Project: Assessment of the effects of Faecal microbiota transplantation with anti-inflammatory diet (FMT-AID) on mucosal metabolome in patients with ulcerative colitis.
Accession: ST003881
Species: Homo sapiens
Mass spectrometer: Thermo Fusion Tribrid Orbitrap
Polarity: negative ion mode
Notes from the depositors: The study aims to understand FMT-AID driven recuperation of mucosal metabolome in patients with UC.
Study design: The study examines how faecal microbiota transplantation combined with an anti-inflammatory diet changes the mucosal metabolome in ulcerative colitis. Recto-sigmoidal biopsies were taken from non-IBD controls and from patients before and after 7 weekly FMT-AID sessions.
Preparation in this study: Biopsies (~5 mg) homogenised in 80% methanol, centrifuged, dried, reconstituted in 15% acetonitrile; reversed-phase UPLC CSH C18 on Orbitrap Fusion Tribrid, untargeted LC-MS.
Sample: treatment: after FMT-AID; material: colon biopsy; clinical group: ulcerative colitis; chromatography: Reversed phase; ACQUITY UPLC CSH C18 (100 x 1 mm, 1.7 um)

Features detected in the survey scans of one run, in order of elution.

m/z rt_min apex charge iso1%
112.9852 5.34 1.3e6 - -
117.0552 5.42 7.1e5 1 5
146.9654 5.42 4.6e5 - -
100.9332 5.42 4.4e5 - -
203.0821 5.48 1.2e6 1 11
271.0697 5.48 8.9e5 1 12
145.0501 5.48 6.9e5 1 5
91.0033 5.54 1.8e6 - -
116.9280 5.57 2.4e6 - -
115.9203 5.57 1.5e6 - -
651.0966 5.60 3.7e5 1 19
112.9852 5.63 1.4e6 1 2
174.9556 5.63 7.8e5 1 3
239.9025 5.63 2.5e5 - -
91.0033 5.65 2.3e6 - -
190.0504 5.68 7.8e5 - -
126.9046 5.68 6.9e5 - -
181.0500 5.71 2.7e5 1 9
126.9046 5.74 2.1e6 - -
819.8538 5.74 9.5e5 1 13
773.8482 5.74 6.7e5 1 12
820.3554 5.74 4.0e5 1 6
796.8511 5.74 3.6e5 1 12
89.0242 5.77 1.2e6 - -
606.0751 5.86 3.0e5 - -
116.9283 5.89 2.2e6 - -
190.0519 5.92 3.2e6 1 9
253.0472 5.92 3.6e5 1 8
160.0405 5.95 3.2e5 - -
126.9050 6.00 1.6e6 - -
89.0244 6.00 1.1e6 - -
773.8513 6.00 4.8e5 1 10
416.2161 6.09 7.4e5 1 17
221.9470 6.09 4.6e5 - -
259.1305 6.12 9.0e5 1 12
137.0244 6.15 2.7e6 1 8
115.9208 6.18 1.7e6 - -
91.0037 6.24 1.8e6 - -
112.9857 6.24 1.5e6 - -
239.9034 6.24 2.6e5 - -
